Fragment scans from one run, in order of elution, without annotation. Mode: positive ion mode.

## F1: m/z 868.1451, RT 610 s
#peak_mz|height (%)
87.046|100
88.051|12
115.082|14
117.093|77
145.091|49
175.137|29
200.129|13
203.132|80
204.137|17
229.146|19
233.180|49
261.176|45
291.224|15
341.202|13
399.245|16
417.260|18
591.377|16
823.574|18

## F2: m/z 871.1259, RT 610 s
#peak_mz|height (%)
87.047|78
117.094|36
145.088|62
175.136|18
200.126|46
203.133|100
204.136|17
229.151|44
233.183|21
258.166|20
261.175|43
316.211|16
319.222|24
417.258|16
475.298|19
533.344|25
573.375|18
849.597|32

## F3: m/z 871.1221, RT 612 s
#peak_mz|height (%)
87.047|63
88.049|17
99.083|20
117.094|59
145.089|58
157.125|22
175.136|34
176.138|23
200.125|59
203.133|100
204.134|20
229.145|36
233.180|32
261.174|40
262.185|24
319.219|23
591.373|17
871.118|17

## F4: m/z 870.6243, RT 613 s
#peak_mz|height (%)
87.047|100
88.050|30
115.078|21
117.093|31
145.090|25
175.135|51
200.126|29
203.132|84
229.148|26
233.178|29
261.176|22
287.187|24
291.218|22
313.203|20
417.254|25
533.343|29
591.374|28
823.561|31

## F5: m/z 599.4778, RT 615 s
#peak_mz|height (%)
108.091|10
161.007|10
176.134|11
190.140|10
195.134|11
231.137|11
279.247|10
280.247|10
317.216|100
318.220|15
319.225|15
406.736|12
499.375|10
533.425|17
535.168|10
539.269|10
596.921|14
599.482|98

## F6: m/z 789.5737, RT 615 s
#peak_mz|height (%)
87.045|16
88.048|16
99.081|14
115.076|24
117.093|24
157.126|100
158.128|16
175.136|35
184.077|53
203.128|15
206.143|20
215.167|15
234.182|13
407.302|14
429.293|15
772.604|13
786.040|18
786.532|18

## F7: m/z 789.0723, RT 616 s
#peak_mz|height (%)
87.048|28
115.076|17
117.092|53
145.095|14
156.854|13
157.125|45
175.137|37
184.077|100
206.147|19
215.168|29
233.180|25
235.171|13
273.211|12
559.442|15
717.512|15
786.043|22
786.542|16
787.041|13

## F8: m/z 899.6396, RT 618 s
#peak_mz|height (%)
87.047|97
115.076|14
117.093|44
145.089|21
175.136|13
176.142|12
177.122|14
200.126|44
203.133|100
204.133|22
229.144|30
233.182|26
255.164|12
258.169|11
261.177|33
319.222|12
341.205|14
359.214|15

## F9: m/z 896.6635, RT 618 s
#peak_mz|height (%)
87.046|87
88.051|16
115.076|33
117.093|70
145.090|25
157.128|18
175.135|44
200.127|25
203.132|100
229.142|29
233.183|55
234.181|16
261.176|62
319.213|16
377.255|18
435.305|16
493.364|16
591.388|16

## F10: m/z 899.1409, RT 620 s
#peak_mz|height (%)
87.046|100
88.050|23
99.084|27
117.094|64
145.090|44
157.125|23
158.131|22
175.136|52
176.141|22
200.122|38
203.132|95
233.180|64
261.175|50
284.711|30
319.216|29
341.203|22
417.255|20
435.304|20

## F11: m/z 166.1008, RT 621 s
#peak_mz|height (%)
59.977|7
83.063|11
84.048|5
95.060|5
107.064|11
108.081|5
108.107|5
123.078|4
124.089|100
125.093|18
125.935|3
148.084|5
151.111|4

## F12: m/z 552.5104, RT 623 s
#peak_mz|height (%)
88.076|6
106.090|11
150.023|6
177.116|10
227.205|6
229.209|5
260.972|6
270.248|100
270.283|12
271.251|13
271.276|6
288.256|8
299.199|8
299.319|6
309.193|5
311.302|11
352.331|12
550.647|7

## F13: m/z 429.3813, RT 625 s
#peak_mz|height (%)
95.089|8
136.088|8
137.065|7
137.100|8
149.099|13
163.115|17
164.086|14
165.094|100
166.096|21
173.134|8
177.095|12
178.099|6
187.116|11
191.111|16
205.126|24
219.140|12
427.311|8
429.381|14

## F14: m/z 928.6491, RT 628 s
#peak_mz|height (%)
87.046|100
115.076|30
117.090|59
145.087|24
146.095|19
175.134|49
200.121|83
203.128|70
204.130|25
233.174|49
261.172|80
319.212|27
341.200|28
403.775|23
573.363|26
628.483|20
926.667|22
928.646|24

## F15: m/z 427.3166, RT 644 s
#peak_mz|height (%)
95.088|12
115.971|12
161.920|11
163.912|8
170.173|10
172.165|10
239.171|10
239.195|7
259.175|11
284.301|7
311.191|10
355.009|11
386.470|11
424.472|8
425.280|9
425.306|8
425.466|11
427.316|100

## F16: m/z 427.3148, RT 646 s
#peak_mz|height (%)
141.075|9
169.987|6
182.105|12
217.128|12
233.171|15
271.968|10
313.253|9
351.206|9
365.114|11
381.282|16
424.472|8
425.293|12
425.330|8
425.358|7
427.314|100

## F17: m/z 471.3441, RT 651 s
#peak_mz|height (%)
101.073|7
115.967|19
127.077|10
139.036|14
161.140|12
205.122|9
267.106|10
327.182|8
359.052|8
388.993|11
406.004|8
408.993|11
425.352|8
428.186|8
429.310|8
451.089|10
469.367|8
471.347|100

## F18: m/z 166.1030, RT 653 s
#peak_mz|height (%)
61.922|8
74.880|7
84.047|11
106.905|6
107.061|7
108.091|14
123.970|5
124.092|100
125.075|9
125.095|15
125.119|8

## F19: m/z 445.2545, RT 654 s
#peak_mz|height (%)
101.075|12
158.969|9
191.116|10
210.131|10
277.038|9
279.013|10
301.177|9
302.974|9
304.193|9
353.244|9
399.174|11
399.251|28
400.252|9
405.010|10
408.185|9
443.310|17
443.361|11
445.254|100

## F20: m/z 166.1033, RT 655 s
#peak_mz|height (%)
83.076|9
96.070|9
107.064|12
108.080|9
123.023|15
123.084|7
124.089|100
125.089|5
166.101|8

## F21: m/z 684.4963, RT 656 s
#peak_mz|height (%)
81.075|14
87.048|40
117.095|24
175.136|15
261.172|14
292.234|16
439.223|15
440.220|21
495.283|49
496.287|80
539.366|20
551.342|38
552.353|100
553.355|38
608.417|76
609.416|22
664.482|80
665.482|19

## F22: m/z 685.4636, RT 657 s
#peak_mz|height (%)
87.049|7
175.140|2
200.125|2
203.134|3
441.225|2
475.303|2
495.286|3
496.288|3
497.294|5
539.382|2
552.353|4
553.356|5
608.414|4
609.419|6
647.437|2
665.487|3
683.467|2
685.465|100

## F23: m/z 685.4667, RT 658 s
#peak_mz|height (%)
87.047|4
117.096|3
200.129|4
203.135|4
229.152|3
258.172|3
399.252|3
417.265|4
440.233|3
475.303|4
496.289|3
497.296|4
552.351|3
553.357|6
589.385|3
608.419|3
609.426|5
685.466|100

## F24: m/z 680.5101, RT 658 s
#peak_mz|height (%)
108.089|5
117.095|7
383.160|6
439.222|21
440.226|8
495.288|88
496.290|27
497.290|6
551.353|100
552.357|39
553.367|8
607.419|93
608.422|30
609.426|10
663.484|46
664.487|30
665.482|8
678.443|5

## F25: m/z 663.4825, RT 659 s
#peak_mz|height (%)
87.051|7
251.060|6
327.095|7
364.200|7
383.162|9
383.230|6
439.221|44
440.230|19
487.359|7
495.290|100
496.290|41
497.294|13
551.355|72
552.355|29
607.418|51
608.420|14
609.422|7
663.479|21

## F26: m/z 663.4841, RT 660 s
#peak_mz|height (%)
87.049|14
115.079|11
117.095|11
136.068|13
215.033|12
309.172|11
383.159|13
439.223|39
440.226|14
495.290|78
496.293|56
497.287|20
551.353|100
552.355|24
553.378|17
607.420|26
608.431|24
663.481|23

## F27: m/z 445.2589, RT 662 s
#peak_mz|height (%)
157.989|11
184.079|13
188.968|14
207.115|12
319.281|14
329.341|14
336.286|12
341.201|13
352.690|12
354.215|16
379.862|14
398.966|11
399.251|50
399.332|10
400.255|27
443.327|14
443.363|10
445.258|100

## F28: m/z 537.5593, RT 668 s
#peak_mz|height (%)
95.089|1
102.098|1
109.104|1
115.966|1
249.173|1
254.259|3
256.275|2
281.307|13
281.729|1
282.291|100
283.295|24
283.688|1
284.299|1
299.318|16
300.287|1
300.325|2
318.807|1
537.561|3

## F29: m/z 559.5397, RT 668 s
#peak_mz|height (%)
87.048|5
221.147|4
237.035|4
299.155|4
328.220|4
360.027|4
391.206|4
405.390|3
457.296|8
458.307|4
477.147|3
493.257|5
503.308|4
507.151|4
515.346|5
523.478|3
552.301|3
559.543|100

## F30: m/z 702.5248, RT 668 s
#peak_mz|height (%)
87.046|100
157.127|24
175.141|31
200.130|17
203.136|47
229.156|16
233.183|61
287.194|17
330.728|20
385.248|33
419.333|17
510.348|18
530.877|17
534.364|22
649.453|28
676.477|24
698.979|25
699.470|26

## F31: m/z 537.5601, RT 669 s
#peak_mz|height (%)
60.948|1
114.096|1
115.968|1
127.891|1
184.039|1
201.022|1
213.029|1
236.779|1
254.257|2
281.307|18
282.292|100
283.295|30
284.302|4
299.318|18
300.322|3
301.319|3
310.327|4
537.558|3

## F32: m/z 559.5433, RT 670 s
#peak_mz|height (%)
203.139|2
211.106|2
255.146|2
303.040|2
310.870|2
339.192|2
350.883|2
352.972|2
357.385|2
364.752|2
411.285|2
471.105|2
473.283|2
486.724|2
515.343|8
541.865|2
545.513|2
559.544|100

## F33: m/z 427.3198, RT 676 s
#peak_mz|height (%)
115.968|11
118.969|15
119.964|11
120.990|12
135.124|9
135.976|10
153.083|11
165.097|10
186.998|9
190.922|11
196.149|12
215.046|9
220.970|10
273.162|14
288.182|11
312.329|9
313.215|11
427.319|100

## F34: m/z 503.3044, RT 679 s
#peak_mz|height (%)
80.952|11
115.970|9
133.095|13
133.994|10
185.103|10
216.036|9
219.171|13
268.709|13
283.008|9
315.001|10
356.107|9
365.133|11
400.294|12
456.861|10
457.297|35
458.303|11
501.358|19
503.303|100

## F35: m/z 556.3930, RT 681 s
#peak_mz|height (%)
87.049|85
117.062|100
134.097|49
163.003|51
201.071|43
208.967|58
221.144|64
263.133|49
288.300|43
291.237|45
295.182|58
312.307|47
366.129|53
367.328|42
391.225|44
399.137|57
432.940|47
553.870|71

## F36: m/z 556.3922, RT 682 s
#peak_mz|height (%)
87.050|100
89.064|35
90.980|39
100.964|50
149.095|31
177.003|35
211.256|32
263.937|34
270.290|45
271.292|40
279.112|32
334.125|33
365.125|70
372.940|33
389.977|36
553.862|38
554.372|32
554.573|60

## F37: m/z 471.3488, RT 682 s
#peak_mz|height (%)
117.983|11
143.979|10
177.120|10
229.150|8
243.932|10
245.973|8
273.005|9
302.946|9
339.239|8
345.130|7
370.250|8
379.329|11
405.182|10
427.284|14
469.203|9
469.374|9
469.414|9
471.350|100

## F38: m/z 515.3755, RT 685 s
#peak_mz|height (%)
89.060|12
115.985|11
117.963|12
118.973|14
208.913|11
212.964|10
219.995|12
242.307|10
245.094|12
253.148|13
289.801|10
289.970|10
431.254|11
431.349|10
470.391|10
512.519|12
513.352|11
515.373|100

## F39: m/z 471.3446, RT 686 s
#peak_mz|height (%)
95.087|8
115.967|10
119.962|7
179.980|8
211.021|8
217.164|7
225.839|9
245.984|7
259.075|7
284.981|7
323.168|9
343.163|6
358.059|8
404.072|8
427.283|6
437.302|7
469.800|6
471.346|100

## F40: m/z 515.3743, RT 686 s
#peak_mz|height (%)
91.063|7
133.031|10
177.008|8
199.007|7
199.167|8
205.029|8
231.031|7
284.270|7
350.144|8
381.820|16
382.808|9
426.820|8
469.332|16
470.377|8
473.282|7
495.337|7
513.422|8
515.375|100

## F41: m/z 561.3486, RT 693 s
#peak_mz|height (%)
96.043|10
115.974|13
133.987|13
151.158|9
157.129|9
190.906|10
215.079|9
244.817|9
457.304|9
458.295|9
471.350|13
479.015|10
518.355|13
544.105|9
550.822|10
559.402|66
559.543|91
561.345|100

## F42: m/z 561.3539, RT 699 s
#peak_mz|height (%)
125.026|15
134.919|8
214.134|10
234.248|9
273.007|11
280.282|8
282.289|11
338.283|9
370.142|8
447.182|8
515.343|15
516.153|8
516.351|14
521.651|8
559.364|10
559.412|78
559.543|23
561.354|100

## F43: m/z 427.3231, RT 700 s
#peak_mz|height (%)
115.967|11
124.043|7
133.087|7
151.010|8
163.119|10
179.062|12
237.128|8
322.031|11
381.373|9
383.301|6
425.295|6
427.321|100

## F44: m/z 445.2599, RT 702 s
#peak_mz|height (%)
124.045|11
149.028|9
160.983|9
167.083|10
202.991|10
283.096|9
285.036|11
299.108|10
341.209|18
342.201|8
357.250|13
387.152|10
389.013|9
399.211|10
399.253|55
400.250|11
443.322|18
445.260|100

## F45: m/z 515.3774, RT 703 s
#peak_mz|height (%)
101.074|10
133.107|6
178.974|6
201.879|9
269.036|7
273.798|6
274.169|8
284.285|6
308.990|8
335.282|7
407.033|6
412.296|6
433.240|6
455.440|7
469.336|6
469.397|6
513.532|7
515.379|100

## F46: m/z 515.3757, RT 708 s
#peak_mz|height (%)
145.023|9
159.021|8
229.246|8
235.041|7
256.275|15
259.104|9
268.077|7
272.040|7
284.274|7
296.807|7
326.846|10
351.195|7
365.118|6
402.010|8
473.315|8
477.433|9
513.424|7
515.377|100

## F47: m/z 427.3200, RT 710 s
#peak_mz|height (%)
115.970|10
119.958|6
149.109|11
189.007|10
224.035|7
231.025|5
264.068|7
313.200|6
315.191|6
361.264|5
367.225|8
379.982|7
381.200|6
411.241|6
425.305|17
425.357|7
427.320|100

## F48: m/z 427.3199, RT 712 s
#peak_mz|height (%)
133.091|12
158.962|7
177.011|8
205.128|15
211.157|9
286.156|9
339.937|7
361.970|9
381.324|8
383.221|6
383.291|8
409.083|7
421.218|8
425.267|7
427.318|100

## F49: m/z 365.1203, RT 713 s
#peak_mz|height (%)
90.979|9
112.973|6
145.023|9
163.083|7
183.050|7
199.014|8
199.033|6
201.171|8
229.006|8
251.059|7
252.953|12
282.143|8
305.088|8
306.103|7
325.069|6
352.135|7
363.313|7
365.121|100

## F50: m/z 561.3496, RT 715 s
#peak_mz|height (%)
90.982|10
161.028|9
243.302|10
254.993|11
282.293|9
330.873|8
339.023|9
351.024|9
424.999|9
455.868|9
455.953|11
493.019|10
499.702|9
515.345|19
559.238|9
559.401|53
559.539|66
561.348|100

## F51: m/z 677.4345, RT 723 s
#peak_mz|height (%)
101.072|9
186.892|10
190.973|11
240.978|8
260.090|8
289.066|8
365.117|10
381.157|9
397.201|9
422.109|8
433.138|9
514.013|8
543.116|8
573.419|9
615.076|8
626.946|9
675.487|12
677.438|100

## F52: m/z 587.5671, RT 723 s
#peak_mz|height (%)
115.968|10
131.978|5
133.975|4
145.013|5
163.006|6
189.061|5
193.015|6
248.871|5
286.988|5
325.000|5
365.110|6
388.395|5
398.128|6
421.100|4
459.128|5
487.791|6
549.104|6
587.570|100

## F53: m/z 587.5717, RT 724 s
#peak_mz|height (%)
115.966|4
117.959|3
138.011|5
190.996|4
216.182|4
283.282|5
298.941|4
308.095|3
312.307|5
336.082|4
348.992|3
369.010|4
376.298|3
418.966|4
460.019|3
497.091|4
504.579|5
587.570|100

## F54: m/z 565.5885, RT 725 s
#peak_mz|height (%)
87.056|5
90.982|5
158.970|8
281.308|25
282.290|100
283.292|20
299.318|22
309.337|10
310.324|90
311.326|29
311.363|6
312.337|6
327.350|43
328.352|5
496.993|5
518.848|5
562.354|6
565.589|13

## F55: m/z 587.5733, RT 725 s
#peak_mz|height (%)
109.106|1
117.967|2
133.102|2
151.033|1
157.123|1
164.908|1
255.104|1
284.958|1
291.227|1
309.909|1
350.978|1
368.156|1
450.969|1
480.888|1
519.242|1
519.351|2
523.141|1
587.573|100

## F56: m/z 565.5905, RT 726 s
#peak_mz|height (%)
117.092|3
184.956|3
213.858|3
222.966|3
281.305|16
282.213|3
282.291|100
283.291|21
284.300|7
299.318|31
300.319|5
309.339|16
310.324|82
311.328|17
312.329|5
327.352|23
563.365|3
565.585|9

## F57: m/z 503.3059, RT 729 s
#peak_mz|height (%)
66.939|7
115.972|11
137.028|8
172.040|8
183.065|7
303.022|8
350.968|9
365.121|33
366.131|12
379.871|8
399.246|15
411.296|8
435.224|8
445.310|7
456.017|9
457.291|22
501.369|14
503.305|100

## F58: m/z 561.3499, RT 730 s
#peak_mz|height (%)
115.081|14
187.042|10
282.291|57
282.345|11
286.929|15
297.038|11
299.070|11
299.316|16
309.008|11
309.341|11
310.325|40
457.300|12
515.341|38
516.337|15
537.882|12
559.405|100
559.543|45
561.349|70

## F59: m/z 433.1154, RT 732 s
#peak_mz|height (%)
97.024|9
115.968|9
119.090|8
135.087|9
163.027|8
177.022|27
184.892|8
229.205|10
239.069|8
240.988|8
267.060|11
268.120|10
283.162|8
306.152|10
365.122|100
366.122|22
403.271|9
431.279|15

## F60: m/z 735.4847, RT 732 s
#peak_mz|height (%)
117.092|7
118.065|9
158.132|8
199.008|7
251.009|7
286.834|9
304.838|7
347.002|8
353.169|9
365.128|9
367.126|8
415.248|8
532.358|8
689.477|8
690.484|8
692.999|7
710.526|9
735.483|100

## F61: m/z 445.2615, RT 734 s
#peak_mz|height (%)
126.037|12
133.069|12
178.095|11
180.908|12
184.898|18
198.062|10
212.977|10
231.102|10
246.164|12
283.173|12
299.101|10
344.002|10
353.268|13
371.250|10
399.253|53
400.247|12
404.995|11
445.260|100

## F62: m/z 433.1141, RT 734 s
#peak_mz|height (%)
90.975|7
115.975|7
156.082|10
177.019|14
179.046|8
191.030|8
218.052|10
250.289|8
305.114|11
347.115|10
365.120|100
366.126|20
367.125|8
396.388|8
402.790|7
430.312|12
431.276|8
431.306|7

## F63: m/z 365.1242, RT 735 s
#peak_mz|height (%)
97.033|5
113.065|6
139.049|6
185.050|7
205.131|5
231.000|7
231.109|4
239.071|5
252.073|5
255.182|5
299.133|5
305.094|13
341.354|6
347.102|9
348.116|6
350.378|5
363.274|5
365.124|100

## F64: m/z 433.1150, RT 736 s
#peak_mz|height (%)
73.000|9
104.064|9
107.094|10
147.009|10
174.987|9
184.907|9
207.043|8
211.061|8
267.263|9
347.119|8
357.240|11
365.124|100
369.029|8
375.211|8
385.208|10
429.988|9
430.308|10
431.286|14

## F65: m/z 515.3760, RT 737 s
#peak_mz|height (%)
158.986|10
169.926|9
183.030|14
202.052|11
232.992|8
247.076|10
257.276|9
283.274|10
284.196|10
311.326|8
349.050|9
405.198|9
411.301|10
449.217|9
466.535|8
469.323|8
490.371|10
515.378|100

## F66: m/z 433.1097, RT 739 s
#peak_mz|height (%)
90.983|13
120.095|11
158.971|9
161.017|11
177.017|9
194.067|10
203.064|10
224.206|10
267.056|19
290.987|9
316.079|11
322.658|9
360.225|10
365.120|100
365.180|9
366.121|47
430.302|9
431.281|9

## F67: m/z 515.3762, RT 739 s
#peak_mz|height (%)
178.013|7
212.109|7
213.019|8
228.282|7
238.906|6
242.295|8
283.270|8
295.204|7
328.167|7
365.119|11
397.817|10
427.288|6
455.172|6
469.357|8
471.341|7
475.026|6
513.285|8
515.377|100

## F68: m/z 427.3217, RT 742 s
#peak_mz|height (%)
115.970|16
117.961|17
124.122|6
133.980|6
157.151|7
179.006|8
190.983|6
272.083|6
292.995|6
294.108|7
325.112|6
349.015|6
360.193|6
366.115|6
367.253|6
386.025|9
425.232|6
427.320|100

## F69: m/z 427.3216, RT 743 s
#peak_mz|height (%)
90.980|7
133.105|9
189.136|6
231.117|8
250.128|7
258.910|9
270.145|6
275.128|7
280.146|6
285.143|8
293.161|9
295.026|6
341.168|6
359.209|6
383.308|7
410.409|7
413.338|6
427.323|100

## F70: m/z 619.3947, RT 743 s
#peak_mz|height (%)
101.074|8
144.973|10
145.057|9
178.902|10
259.012|10
313.958|13
365.128|8
366.129|9
368.145|9
457.295|9
495.286|10
573.385|15
573.431|8
574.377|10
583.452|9
607.709|8
617.430|21
619.394|100

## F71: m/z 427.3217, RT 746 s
#peak_mz|height (%)
79.003|13
115.966|11
128.111|10
147.092|14
151.988|10
163.039|11
171.037|12
189.024|11
189.056|13
190.975|10
239.918|11
255.177|13
269.117|11
319.317|12
360.235|10
385.225|12
425.305|13
427.322|100

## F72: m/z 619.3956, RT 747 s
#peak_mz|height (%)
168.979|10
206.055|9
259.063|14
299.262|10
331.973|10
334.983|11
349.974|17
365.118|12
366.126|9
478.006|13
515.349|18
540.035|19
573.381|25
594.414|12
603.434|10
616.618|9
617.432|17
619.396|100

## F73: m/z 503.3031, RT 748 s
#peak_mz|height (%)
90.978|9
177.022|8
178.982|9
184.071|9
185.893|9
360.107|11
365.123|44
376.114|10
399.253|18
420.955|8
436.739|12
446.922|8
457.300|34
458.296|10
492.092|11
501.361|10
501.391|9
503.306|100

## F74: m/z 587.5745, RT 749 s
#peak_mz|height (%)
115.972|7
190.909|5
204.148|6
221.156|5
272.976|5
280.992|6
283.179|6
284.294|5
315.220|5
335.041|6
365.126|8
368.302|5
405.142|5
426.147|5
453.160|5
474.233|5
494.711|5
587.573|100

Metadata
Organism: Homo sapiens
Acquired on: maXis
Method: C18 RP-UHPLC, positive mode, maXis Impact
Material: breast milk
Extract: 80% ethanol
Study: Breast Milk metabolomics - Solvent Screen - take 2
Repository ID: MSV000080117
